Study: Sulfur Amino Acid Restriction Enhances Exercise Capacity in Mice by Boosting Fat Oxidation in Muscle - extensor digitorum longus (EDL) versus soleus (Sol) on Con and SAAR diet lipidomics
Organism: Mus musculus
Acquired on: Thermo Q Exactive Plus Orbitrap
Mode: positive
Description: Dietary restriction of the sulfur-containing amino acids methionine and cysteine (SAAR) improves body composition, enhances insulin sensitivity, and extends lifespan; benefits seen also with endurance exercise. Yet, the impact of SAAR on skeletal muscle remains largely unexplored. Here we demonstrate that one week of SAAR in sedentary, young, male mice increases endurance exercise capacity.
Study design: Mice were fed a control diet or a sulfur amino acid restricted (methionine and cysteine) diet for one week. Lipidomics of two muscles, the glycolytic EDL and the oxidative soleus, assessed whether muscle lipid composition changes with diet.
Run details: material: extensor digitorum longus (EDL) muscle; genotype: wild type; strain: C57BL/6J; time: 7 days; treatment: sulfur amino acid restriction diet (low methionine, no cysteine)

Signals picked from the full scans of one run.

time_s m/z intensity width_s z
1063 892.761 3.5e5 15 1
1063 591.396 3.1e5 10 -
1063 257.226 2.4e5 18 -
1064 888.765 8.2e5 24 -
1064 958.808 6.6e5 13 1
1064 594.619 4.8e5 28 1
1064 756.614 2.1e5 7 -
1066 529.462 1.1e6 10 1
1066 935.731 1.0e6 13 1
1066 792.606 3.2e5 22 1
1066 884.734 2.9e5 17 1
1066 820.848 2.4e5 10 -
1066 801.763 1.9e5 187 -
1067 826.671 5.2e5 8 1
1067 749.548 3.6e5 8 -
1067 800.654 3.5e5 8 1
1067 772.624 3.0e5 7 -
1067 895.739 2.4e5 11 -
1067 325.310 2.1e5 220 -
1069 727.566 1.6e6 10 1
1069 863.538 1.5e6 13 1
1069 778.693 1.1e6 10 1
1069 786.415 6.2e5 11 1
1069 664.661 5.1e5 11 -
1069 792.709 4.0e5 11 1
1069 784.457 3.7e5 13 -
1069 736.646 3.3e5 8 1
1069 321.315 2.6e5 218 -
1069 806.621 2.4e5 20 -
1069 844.681 2.1e5 13 -
1070 864.766 1.2e6 21 1
1070 790.690 6.2e5 11 1
1070 786.653 5.9e5 8 1
1070 699.548 5.1e5 8 1
1070 300.232 4.7e5 17 -
1070 918.777 4.0e5 13 1
1070 800.670 3.9e5 8 1
1070 670.599 2.5e5 13 -
1070 860.880 2.1e5 8 -
1070 423.456 1.9e5 8 -
